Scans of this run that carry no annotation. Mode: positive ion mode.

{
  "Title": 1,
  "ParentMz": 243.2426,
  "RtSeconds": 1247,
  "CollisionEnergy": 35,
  "mz_array": [152.9536,171.1240,184.9581,187.0380,197.1116,198.1552,199.1408,201.0634,201.9796,214.9073,225.1400,226.1183],
  "intensity_array": [11,5,5,4,7,100,5,26,22,8,57,9]
}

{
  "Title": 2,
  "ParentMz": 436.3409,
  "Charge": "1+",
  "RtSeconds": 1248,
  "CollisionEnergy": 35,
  "mz_array": [390.4564,391.0848],
  "intensity_array": [13,100]
}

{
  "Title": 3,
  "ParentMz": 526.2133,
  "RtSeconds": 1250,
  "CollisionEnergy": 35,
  "mz_array": [384.9359,446.1161,479.7973,491.0366,502.8069,507.9882],
  "intensity_array": [29,19,47,37,11,100]
}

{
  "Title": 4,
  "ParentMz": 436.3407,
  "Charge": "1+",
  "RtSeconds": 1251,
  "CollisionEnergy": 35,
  "mz_array": [390.9142],
  "intensity_array": [100]
}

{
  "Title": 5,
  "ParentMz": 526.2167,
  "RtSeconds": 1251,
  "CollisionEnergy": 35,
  "mz_array": [422.1340,463.2814,467.1821,480.7131,484.9156,489.8925,507.9235,508.8949,510.9814,511.8032],
  "intensity_array": [100,60,92,36,38,28,73,27,21,22]
}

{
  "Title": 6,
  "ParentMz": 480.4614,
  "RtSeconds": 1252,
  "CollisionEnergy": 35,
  "mz_array": [151.0804,393.0379,407.1325,420.8995,438.4477,439.0621,443.9524,461.2494,462.0260],
  "intensity_array": [35,21,13,33,24,11,43,18,100]
}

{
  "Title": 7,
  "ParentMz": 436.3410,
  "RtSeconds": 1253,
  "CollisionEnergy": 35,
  "mz_array": [391.0196],
  "intensity_array": [100]
}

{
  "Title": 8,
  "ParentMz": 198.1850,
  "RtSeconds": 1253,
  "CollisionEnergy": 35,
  "mz_array": [69.0429,78.9587,81.0385,82.9570,85.9519,92.9576,94.9671,96.9426,99.9848,107.0171,111.0248,113.9653,121.0392,128.0342],
  "intensity_array": [36,22,47,75,22,34,39,100,37,51,27,29,43,31]
}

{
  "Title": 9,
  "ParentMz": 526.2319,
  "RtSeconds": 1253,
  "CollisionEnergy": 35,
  "mz_array": [410.3287,414.2425,417.8246,481.2786,489.8370,522.6441],
  "intensity_array": [31,33,37,52,100,49]
}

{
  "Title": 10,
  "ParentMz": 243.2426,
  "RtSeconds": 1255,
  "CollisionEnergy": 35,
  "mz_array": [183.0931,198.1017,200.9362,202.0012,225.0171],
  "intensity_array": [4,100,13,9,38]
}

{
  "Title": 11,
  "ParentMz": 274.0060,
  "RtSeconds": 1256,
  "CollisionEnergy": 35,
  "mz_array": [120.9313,135.1064,164.1475,176.0574,177.0919,189.1937,190.9592,200.1971,203.0890,217.2198,228.9321,232.2358,232.8762,256.1329],
  "intensity_array": [17,13,17,18,16,23,20,20,13,64,52,25,31,100]
}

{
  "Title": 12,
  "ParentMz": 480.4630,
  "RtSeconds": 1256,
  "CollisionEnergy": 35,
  "mz_array": [381.9268,400.9964,406.1215,435.4004,445.0796,461.8715,470.8957,475.5417],
  "intensity_array": [18,82,46,100,79,93,26,42]
}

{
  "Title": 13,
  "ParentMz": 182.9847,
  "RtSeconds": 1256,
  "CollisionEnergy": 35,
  "mz_array": [94.8968,98.9110,105.0089,109.0688,119.0020,121.0891,123.0214,126.9167,137.1410,138.8537,147.0535,154.9849,164.9216],
  "intensity_array": [12,6,47,4,5,12,67,9,8,28,8,7,100]
}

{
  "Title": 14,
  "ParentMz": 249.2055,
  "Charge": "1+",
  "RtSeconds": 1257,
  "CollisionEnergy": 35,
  "mz_array": [100.9314,114.9193,116.9221,172.9462,174.8450,192.9775,230.9742],
  "intensity_array": [6,35,16,100,7,5,13]
}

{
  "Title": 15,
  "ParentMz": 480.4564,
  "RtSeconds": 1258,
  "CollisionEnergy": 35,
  "mz_array": [438.9861,444.0547,444.9357,451.7961,461.7285,463.7692,465.7619],
  "intensity_array": [67,9,99,18,90,100,50]
}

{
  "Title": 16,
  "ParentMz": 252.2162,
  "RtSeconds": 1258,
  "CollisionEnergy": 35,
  "mz_array": [151.1112,207.0939,210.8858,228.9989,233.9984,234.9957,235.9935],
  "intensity_array": [4,100,19,7,34,8,4]
}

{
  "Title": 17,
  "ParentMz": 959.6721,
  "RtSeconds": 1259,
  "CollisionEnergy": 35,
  "mz_array": [959.1142],
  "intensity_array": [100]
}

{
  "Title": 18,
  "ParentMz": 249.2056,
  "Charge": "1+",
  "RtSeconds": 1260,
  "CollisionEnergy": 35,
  "mz_array": [100.9041,114.8779,116.9319,172.9952,174.9327,231.0293],
  "intensity_array": [5,34,14,100,11,13]
}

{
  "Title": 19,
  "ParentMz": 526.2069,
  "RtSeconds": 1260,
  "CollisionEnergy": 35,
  "mz_array": [210.1152,453.2643,455.9489,470.8360,481.8356,482.9981,484.9357,489.1008,490.8621,497.7764,502.7975,509.0776,510.4462],
  "intensity_array": [55,75,88,88,77,83,34,57,44,78,53,100,95]
}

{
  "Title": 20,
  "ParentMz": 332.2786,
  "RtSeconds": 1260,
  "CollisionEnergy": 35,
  "mz_array": [172.1120,211.2454,240.7976,246.0565,269.0977,273.2308,287.2777,289.7213,290.9695,294.1460,296.2689,313.8939,316.9671,320.0798],
  "intensity_array": [6,5,7,15,17,9,34,19,8,7,10,100,9,14]
}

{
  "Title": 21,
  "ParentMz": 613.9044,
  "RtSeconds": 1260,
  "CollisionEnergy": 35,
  "mz_array": [266.9875,358.0855,524.7584,568.0776,572.6089,597.2641,605.4035],
  "intensity_array": [54,46,23,43,28,100,77]
}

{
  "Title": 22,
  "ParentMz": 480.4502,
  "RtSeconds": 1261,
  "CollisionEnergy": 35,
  "mz_array": [253.8613,345.1472,355.0270,402.9486,405.8968,434.9758,438.5114,439.7960,462.8203],
  "intensity_array": [28,75,71,41,56,73,71,100,35]
}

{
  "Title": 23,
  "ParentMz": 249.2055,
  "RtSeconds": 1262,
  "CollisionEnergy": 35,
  "mz_array": [101.0037,115.0536,116.9654,173.0261,174.9517,230.9959],
  "intensity_array": [4,24,11,100,10,17]
}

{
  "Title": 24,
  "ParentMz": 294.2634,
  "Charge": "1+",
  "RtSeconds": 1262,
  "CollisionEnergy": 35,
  "mz_array": [249.0776,275.9531],
  "intensity_array": [100,5]
}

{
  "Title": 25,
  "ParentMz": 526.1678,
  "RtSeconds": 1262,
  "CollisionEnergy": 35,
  "mz_array": [447.2426,449.4577,478.2017,479.9382,491.1699,494.9069,497.6516,505.9585,507.2523,508.0023],
  "intensity_array": [44,30,27,100,83,49,57,91,67,34]
}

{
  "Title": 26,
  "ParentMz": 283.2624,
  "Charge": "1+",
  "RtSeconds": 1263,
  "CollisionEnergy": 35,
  "mz_array": [94.9745,97.0174,109.1008,120.9790,123.0541,135.0721,137.0426,148.9604,163.0687,191.1117,199.0429,241.1235,265.1637,266.9911],
  "intensity_array": [23,5,12,14,6,22,6,16,11,7,6,7,100,24]
}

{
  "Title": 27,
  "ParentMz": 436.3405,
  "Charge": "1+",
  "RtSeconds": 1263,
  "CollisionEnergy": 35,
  "mz_array": [391.0965,392.0803,419.1636],
  "intensity_array": [26,100,6]
}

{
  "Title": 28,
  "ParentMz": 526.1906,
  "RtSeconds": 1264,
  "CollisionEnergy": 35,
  "mz_array": [358.1445,416.5099,466.1201,480.1445,481.9680,485.0640,497.9549,505.0428,507.2468],
  "intensity_array": [70,88,97,33,34,47,46,64,100]
}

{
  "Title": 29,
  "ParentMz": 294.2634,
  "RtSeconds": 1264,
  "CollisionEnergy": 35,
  "mz_array": [248.9528],
  "intensity_array": [100]
}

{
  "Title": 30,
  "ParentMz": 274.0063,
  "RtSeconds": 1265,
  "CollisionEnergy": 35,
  "mz_array": [123.0864,135.1409,147.1569,163.1659,204.1454,215.1201,217.1857,218.0875,232.0563,232.8942,254.0658,255.1373,256.1939,257.1391],
  "intensity_array": [16,12,26,18,17,15,38,16,21,58,12,28,100,16]
}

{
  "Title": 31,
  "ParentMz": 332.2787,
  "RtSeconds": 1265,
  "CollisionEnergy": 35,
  "mz_array": [122.8894,167.1652,179.0265,253.0389,255.7256,259.8377,269.0574,286.0498,287.0016,290.7802,304.3042,313.9251,314.8886,323.1561],
  "intensity_array": [14,13,11,10,19,9,9,20,30,36,14,100,10,16]
}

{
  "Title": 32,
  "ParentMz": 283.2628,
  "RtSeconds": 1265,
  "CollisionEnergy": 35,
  "mz_array": [95.0534,107.0416,109.0394,111.0226,123.1178,135.0513,136.9417,149.0787,151.1091,163.0832,241.2946,247.2104,265.1637,266.9081],
  "intensity_array": [20,7,18,6,7,27,10,19,7,10,11,59,100,11]
}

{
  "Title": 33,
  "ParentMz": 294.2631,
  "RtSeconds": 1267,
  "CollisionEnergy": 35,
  "mz_array": [249.1459,252.8443,276.0610],
  "intensity_array": [100,5,4]
}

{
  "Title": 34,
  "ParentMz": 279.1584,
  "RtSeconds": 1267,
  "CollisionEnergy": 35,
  "mz_array": [148.9281,204.7935,233.0117,237.2390,237.9881,261.0934],
  "intensity_array": [31,100,4,10,16,19]
}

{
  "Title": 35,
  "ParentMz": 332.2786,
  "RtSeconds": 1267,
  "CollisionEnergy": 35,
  "mz_array": [109.8756,191.0916,223.1780,244.2009,268.7697,273.1930,286.0582,287.0618,289.7530,291.0619,296.7119,314.0659,314.9904,317.0184],
  "intensity_array": [6,17,9,7,21,10,19,55,25,52,8,100,41,12]
}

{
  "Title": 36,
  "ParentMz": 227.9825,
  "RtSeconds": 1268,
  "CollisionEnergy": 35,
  "mz_array": [186.9458,191.2081,209.0001,210.0340,210.9312],
  "intensity_array": [100,6,5,6,5]
}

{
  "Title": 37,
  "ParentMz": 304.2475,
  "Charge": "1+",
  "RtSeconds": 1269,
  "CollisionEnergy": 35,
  "mz_array": [198.9817,241.1351,258.2032,262.8330,263.9945,286.3205,287.0472],
  "intensity_array": [18,10,5,24,4,100,86]
}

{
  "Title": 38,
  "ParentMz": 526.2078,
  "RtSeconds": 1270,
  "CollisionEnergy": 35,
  "mz_array": [240.2374,428.1000,438.0040,463.0936,466.0209,480.0016,484.8821,507.9150],
  "intensity_array": [25,100,22,77,31,20,64,31]
}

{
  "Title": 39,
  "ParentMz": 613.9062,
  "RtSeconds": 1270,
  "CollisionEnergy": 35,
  "mz_array": [253.8817,514.4243,550.8033,573.7193,594.9895,595.7977,597.3173],
  "intensity_array": [100,38,41,41,28,67,100]
}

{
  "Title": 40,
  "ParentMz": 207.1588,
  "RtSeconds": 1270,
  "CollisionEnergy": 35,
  "mz_array": [88.9733,133.0199,145.0519,150.9711,189.0824],
  "intensity_array": [19,48,27,100,12]
}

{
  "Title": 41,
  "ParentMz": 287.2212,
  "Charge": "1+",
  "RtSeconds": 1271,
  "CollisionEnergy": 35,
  "mz_array": [149.1931,151.0809,174.8883,198.8883,222.9232,225.0687,231.0668,240.9758,245.2487,259.0619,269.1573,270.0561,271.0508,273.0804],
  "intensity_array": [23,27,56,34,64,86,27,27,22,27,100,28,80,27]
}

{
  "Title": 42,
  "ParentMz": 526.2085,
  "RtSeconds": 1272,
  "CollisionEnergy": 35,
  "mz_array": [412.2200,480.2347,485.2095,487.5517,508.0166,508.8448],
  "intensity_array": [33,35,21,71,100,53]
}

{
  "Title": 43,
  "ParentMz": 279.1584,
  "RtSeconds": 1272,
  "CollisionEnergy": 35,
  "mz_array": [149.0052,167.0698,204.8361,221.2804,233.0451,237.1174,237.9138,243.2231,261.1324],
  "intensity_array": [34,10,100,5,6,7,21,5,20]
}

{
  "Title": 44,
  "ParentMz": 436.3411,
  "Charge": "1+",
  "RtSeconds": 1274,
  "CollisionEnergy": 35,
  "mz_array": [390.9697],
  "intensity_array": [100]
}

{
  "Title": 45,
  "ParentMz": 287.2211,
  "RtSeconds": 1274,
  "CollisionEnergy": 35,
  "mz_array": [124.9533,174.8143,187.0406,199.1891,222.9962,224.9876,227.2219,241.0745,244.1057,245.1725,245.8901,269.2844,270.0879,270.9634],
  "intensity_array": [28,27,17,66,22,47,21,32,17,30,33,100,47,69]
}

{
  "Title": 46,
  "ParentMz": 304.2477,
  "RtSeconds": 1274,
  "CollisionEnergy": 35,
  "mz_array": [199.0111,258.9675,262.8844,263.9038,280.7630,286.1135,286.9149],
  "intensity_array": [7,8,44,6,9,45,100]
}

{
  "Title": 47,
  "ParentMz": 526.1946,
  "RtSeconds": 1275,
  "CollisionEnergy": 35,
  "mz_array": [377.0997,429.8928,437.9280,454.8184,467.1411,479.8860,484.8694,507.5947,509.2582],
  "intensity_array": [26,18,20,18,36,100,76,91,37]
}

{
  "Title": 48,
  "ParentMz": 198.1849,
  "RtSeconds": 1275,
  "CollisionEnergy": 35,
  "mz_array": [68.8921,78.9227,80.9373,83.0343,85.9747,93.0086,95.0407,96.9296,100.0590,107.0401,110.9646,113.9634,120.9996,128.0653],
  "intensity_array": [61,25,37,97,22,39,48,100,35,55,41,37,59,32]
}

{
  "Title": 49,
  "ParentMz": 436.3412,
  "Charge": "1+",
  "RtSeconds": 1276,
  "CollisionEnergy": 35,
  "mz_array": [390.3676,391.1414],
  "intensity_array": [16,100]
}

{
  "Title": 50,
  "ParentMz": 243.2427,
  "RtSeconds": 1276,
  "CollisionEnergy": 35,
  "mz_array": [121.1149,131.1157,149.1675,168.9619,171.0866,197.0926,198.1283,201.0010,201.9205,225.1919],
  "intensity_array": [6,7,4,4,8,6,100,27,15,43]
}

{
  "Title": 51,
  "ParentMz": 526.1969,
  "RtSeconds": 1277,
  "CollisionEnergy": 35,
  "mz_array": [212.1212,446.8848,455.5434,485.0469,497.5674,505.5241,508.1295,509.1144],
  "intensity_array": [34,52,100,29,40,83,86,34]
}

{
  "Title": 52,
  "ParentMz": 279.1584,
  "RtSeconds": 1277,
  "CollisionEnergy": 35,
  "mz_array": [149.0286,166.9363,204.8197,232.8724,237.2169,237.9469,243.1505,260.9632],
  "intensity_array": [37,13,100,11,6,20,6,15]
}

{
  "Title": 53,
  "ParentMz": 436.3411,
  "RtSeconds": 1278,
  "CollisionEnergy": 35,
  "mz_array": [148.8668,166.9205,390.4116,391.0741],
  "intensity_array": [5,5,14,100]
}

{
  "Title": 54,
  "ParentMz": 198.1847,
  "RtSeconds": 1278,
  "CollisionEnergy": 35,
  "mz_array": [68.9867,80.9457,83.0254,92.9878,94.9643,96.9260,99.9620,106.9518,111.0622,114.0495,121.0116,128.0760,163.0736,180.1712],
  "intensity_array": [45,55,100,61,55,95,32,57,40,34,58,28,23,22]
}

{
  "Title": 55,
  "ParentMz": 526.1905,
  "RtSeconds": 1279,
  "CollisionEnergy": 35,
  "mz_array": [479.7507,497.9109,506.3185,508.0671],
  "intensity_array": [25,17,100,69]
}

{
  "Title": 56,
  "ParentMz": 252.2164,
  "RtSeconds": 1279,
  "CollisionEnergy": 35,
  "mz_array": [207.0953,210.9667,224.0017,233.9773],
  "intensity_array": [100,20,4,38]
}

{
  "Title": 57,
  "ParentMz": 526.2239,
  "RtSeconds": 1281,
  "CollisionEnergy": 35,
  "mz_array": [228.0005,479.7488,482.3850,485.2496,499.0495,507.2276],
  "intensity_array": [27,72,100,25,50,61]
}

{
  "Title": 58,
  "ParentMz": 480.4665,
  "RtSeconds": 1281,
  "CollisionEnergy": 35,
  "mz_array": [256.7181,268.1344,305.0648,308.7650,351.9986,420.8245,437.8860,451.8907,461.6850,462.5046,463.1684],
  "intensity_array": [21,17,34,15,25,25,34,21,20,45,100]
}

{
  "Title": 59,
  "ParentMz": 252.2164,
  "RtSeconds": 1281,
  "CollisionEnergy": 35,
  "mz_array": [207.0245,210.9867,228.8667,233.9509],
  "intensity_array": [100,9,5,43]
}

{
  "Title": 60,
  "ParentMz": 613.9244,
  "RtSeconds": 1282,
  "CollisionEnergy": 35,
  "mz_array": [354.7194,554.5202,566.4406,584.0405,595.4140,597.1661,598.3960,600.1130],
  "intensity_array": [16,77,67,30,100,38,59,37]
}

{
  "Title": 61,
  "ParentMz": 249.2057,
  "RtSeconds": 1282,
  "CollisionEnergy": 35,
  "mz_array": [100.9829,114.9460,116.8667,172.9082,175.0593,231.0028],
  "intensity_array": [5,33,12,100,9,13]
}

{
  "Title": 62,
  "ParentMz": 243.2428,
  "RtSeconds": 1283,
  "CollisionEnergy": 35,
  "mz_array": [197.0193,198.1898,200.9736,201.9378,207.2599,225.1101],
  "intensity_array": [6,100,10,12,5,31]
}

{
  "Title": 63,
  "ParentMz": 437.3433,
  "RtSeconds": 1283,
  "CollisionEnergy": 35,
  "mz_array": [149.0441,391.2169,392.1028],
  "intensity_array": [5,34,100]
}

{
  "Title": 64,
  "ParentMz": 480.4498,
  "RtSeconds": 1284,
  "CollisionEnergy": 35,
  "mz_array": [433.7553,439.1508,439.9415,452.0581,460.0791,461.8840,463.2995,464.3808],
  "intensity_array": [11,30,14,17,17,100,17,38]
}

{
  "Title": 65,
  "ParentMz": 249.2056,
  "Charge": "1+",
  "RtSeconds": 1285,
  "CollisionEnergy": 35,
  "mz_array": [100.9764,114.8417,116.9090,172.9329,175.0259,231.0467],
  "intensity_array": [8,33,12,100,6,13]
}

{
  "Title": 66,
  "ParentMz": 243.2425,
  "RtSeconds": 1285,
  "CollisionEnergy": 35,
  "mz_array": [196.9922,198.1860,199.0886,200.9702,202.0222,207.2107,225.1416],
  "intensity_array": [12,100,5,11,9,8,56]
}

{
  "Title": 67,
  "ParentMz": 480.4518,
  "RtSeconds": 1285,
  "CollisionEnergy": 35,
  "mz_array": [367.8930,434.2489,436.9039,438.2162,442.9858,449.1059,461.3654,462.1630],
  "intensity_array": [22,17,39,20,70,19,34,100]
}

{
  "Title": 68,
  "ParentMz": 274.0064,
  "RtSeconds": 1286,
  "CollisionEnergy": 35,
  "mz_array": [107.0598,137.1040,145.1385,149.0374,162.9900,175.1384,187.1995,203.1462,214.1173,228.1098,232.9573,255.2344,256.0915,256.9920],
  "intensity_array": [21,24,20,34,17,25,22,20,20,24,81,35,100,22]
}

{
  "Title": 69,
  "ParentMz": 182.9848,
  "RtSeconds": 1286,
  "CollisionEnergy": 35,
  "mz_array": [141.8778,164.9679],
  "intensity_array": [100,5]
}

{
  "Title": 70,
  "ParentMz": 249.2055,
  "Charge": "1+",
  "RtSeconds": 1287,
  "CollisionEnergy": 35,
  "mz_array": [101.0119,114.8857,116.9907,173.0073,174.9483,231.0637],
  "intensity_array": [6,30,13,100,6,15]
}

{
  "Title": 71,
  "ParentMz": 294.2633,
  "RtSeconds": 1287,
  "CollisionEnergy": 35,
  "mz_array": [249.1084],
  "intensity_array": [100]
}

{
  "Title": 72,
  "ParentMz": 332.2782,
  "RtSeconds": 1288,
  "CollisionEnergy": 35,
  "mz_array": [180.8860,195.0729,226.2351,251.2065,255.0613,267.9615,269.1318,286.1270,287.0269,291.0859,305.2313,313.8659,314.7628,318.0204],
  "intensity_array": [8,8,8,11,12,20,8,12,56,24,11,100,13,14]
}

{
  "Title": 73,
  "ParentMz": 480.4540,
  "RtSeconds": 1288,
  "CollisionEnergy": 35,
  "mz_array": [382.1267,401.8150,420.6726,433.9991,438.2060,444.0555,461.8432,462.8776,466.0294,471.1259],
  "intensity_array": [83,44,53,80,45,26,43,89,49,100]
}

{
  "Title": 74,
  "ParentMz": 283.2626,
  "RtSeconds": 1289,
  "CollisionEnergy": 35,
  "mz_array": [95.0055,108.9914,121.0397,123.0107,135.0249,149.0938,151.1165,168.9809,191.1700,226.8073,242.0323,247.2391,265.1245,267.1368],
  "intensity_array": [14,16,7,9,26,12,8,5,6,5,5,49,100,15]
}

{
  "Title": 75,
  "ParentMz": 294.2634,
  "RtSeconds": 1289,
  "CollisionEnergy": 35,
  "mz_array": [249.0061],
  "intensity_array": [100]
}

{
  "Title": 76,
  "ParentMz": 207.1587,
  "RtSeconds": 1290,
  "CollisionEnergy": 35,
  "mz_array": [88.9784,133.0652,144.9988,151.0628,189.1814],
  "intensity_array": [21,52,31,100,12]
}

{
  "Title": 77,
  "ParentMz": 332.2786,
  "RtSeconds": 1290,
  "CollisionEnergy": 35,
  "mz_array": [190.2057,195.0161,251.9760,252.7410,272.7646,286.1602,287.0009,289.9756,290.8365,291.8315,313.2646,313.9208,315.0382,318.2043],
  "intensity_array": [7,13,5,10,9,15,15,13,11,8,15,100,28,9]
}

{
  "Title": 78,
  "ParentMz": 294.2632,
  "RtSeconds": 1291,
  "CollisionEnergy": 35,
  "mz_array": [249.0219],
  "intensity_array": [100]
}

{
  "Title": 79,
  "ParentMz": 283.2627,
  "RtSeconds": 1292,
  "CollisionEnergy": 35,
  "mz_array": [95.0546,96.9159,109.0468,120.9639,123.0668,135.0609,149.0486,151.0093,164.9929,225.1394,241.1816,247.2766,265.2739,267.0568],
  "intensity_array": [17,6,13,8,7,11,16,7,6,5,8,49,100,14]
}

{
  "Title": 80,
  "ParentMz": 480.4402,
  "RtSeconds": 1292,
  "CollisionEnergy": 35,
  "mz_array": [435.1075,439.0574,443.7119,452.7898,461.9317,462.9978],
  "intensity_array": [49,100,54,57,37,49]
}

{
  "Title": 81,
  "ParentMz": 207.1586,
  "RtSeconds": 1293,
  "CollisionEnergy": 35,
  "mz_array": [88.9207,133.0395,145.0390,151.0631,189.0934,190.9708],
  "intensity_array": [20,60,34,100,12,6]
}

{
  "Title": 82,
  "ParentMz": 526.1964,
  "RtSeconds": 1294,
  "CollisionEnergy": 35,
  "mz_array": [351.8251,369.1313,485.4020,502.7363,508.0765,508.8940],
  "intensity_array": [21,19,33,49,31,100]
}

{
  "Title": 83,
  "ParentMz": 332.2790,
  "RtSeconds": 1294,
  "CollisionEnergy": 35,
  "mz_array": [164.0886,210.9764,227.0370,241.7249,255.8752,258.2402,269.2239,272.9090,286.0056,290.9324,313.8726,315.0245],
  "intensity_array": [4,8,5,7,14,17,6,11,9,17,100,19]
}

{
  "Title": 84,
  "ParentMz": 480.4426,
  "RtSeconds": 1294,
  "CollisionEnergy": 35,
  "mz_array": [305.8355,351.1544,369.7858,415.0113,434.1662,439.3816,461.4083,462.6680,471.5020],
  "intensity_array": [31,59,94,100,71,28,77,79,77]
}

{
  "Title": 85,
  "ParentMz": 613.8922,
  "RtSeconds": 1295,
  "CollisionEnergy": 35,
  "mz_array": [359.1529,468.0878,515.5126,542.3625,585.3840,591.1155,595.6526,611.7164],
  "intensity_array": [31,54,100,45,67,73,60,71]
}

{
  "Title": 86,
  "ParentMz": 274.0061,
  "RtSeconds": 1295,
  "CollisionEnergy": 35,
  "mz_array": [106.9445,149.0327,150.1869,162.9229,185.9882,214.0694,215.1312,217.1637,228.0943,229.0469,230.0332,233.0840,256.2206,256.9872],
  "intensity_array": [32,41,73,40,25,21,47,34,35,68,22,65,100,21]
}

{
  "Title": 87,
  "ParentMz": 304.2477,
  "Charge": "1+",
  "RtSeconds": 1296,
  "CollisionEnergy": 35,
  "mz_array": [199.2117,259.0013,262.8713,286.0569,286.8257],
  "intensity_array": [12,5,24,28,100]
}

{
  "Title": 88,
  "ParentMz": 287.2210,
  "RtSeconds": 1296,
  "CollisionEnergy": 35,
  "mz_array": [111.0624,175.0426,187.0803,191.1778,199.2251,222.8115,224.9450,243.8578,245.0804,245.9388,269.3155,270.2794,271.0522,271.8244],
  "intensity_array": [14,60,36,28,59,51,99,16,36,49,100,24,53,51]
}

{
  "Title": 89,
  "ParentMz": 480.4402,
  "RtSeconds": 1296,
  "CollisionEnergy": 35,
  "mz_array": [356.6512,390.3635,400.2834,416.0596,418.0288,421.3607,439.3547,458.4065,460.2779,461.9977],
  "intensity_array": [16,21,15,16,10,70,100,25,53,35]
}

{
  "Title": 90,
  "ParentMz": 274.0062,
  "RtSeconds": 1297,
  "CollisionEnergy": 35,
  "mz_array": [133.0605,136.9847,149.0833,189.0910,201.1937,203.0328,214.9309,228.2363,229.9667,231.2689,232.9029,255.1201,256.1767,259.9883],
  "intensity_array": [21,25,25,15,15,38,55,24,19,15,100,72,100,16]
}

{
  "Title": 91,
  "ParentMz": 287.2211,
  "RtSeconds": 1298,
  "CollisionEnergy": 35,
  "mz_array": [110.9690,160.8167,163.1945,186.9459,188.8263,199.1608,213.1822,222.9060,224.9419,231.2201,245.9796,269.0968,270.0588,270.9504],
  "intensity_array": [11,11,14,13,24,17,10,23,49,37,27,94,43,100]
}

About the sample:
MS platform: LTQ-FT (Thermo Fisher Scientific)
Sample: blank or medium control
Project: LC-MS analysis of parsley
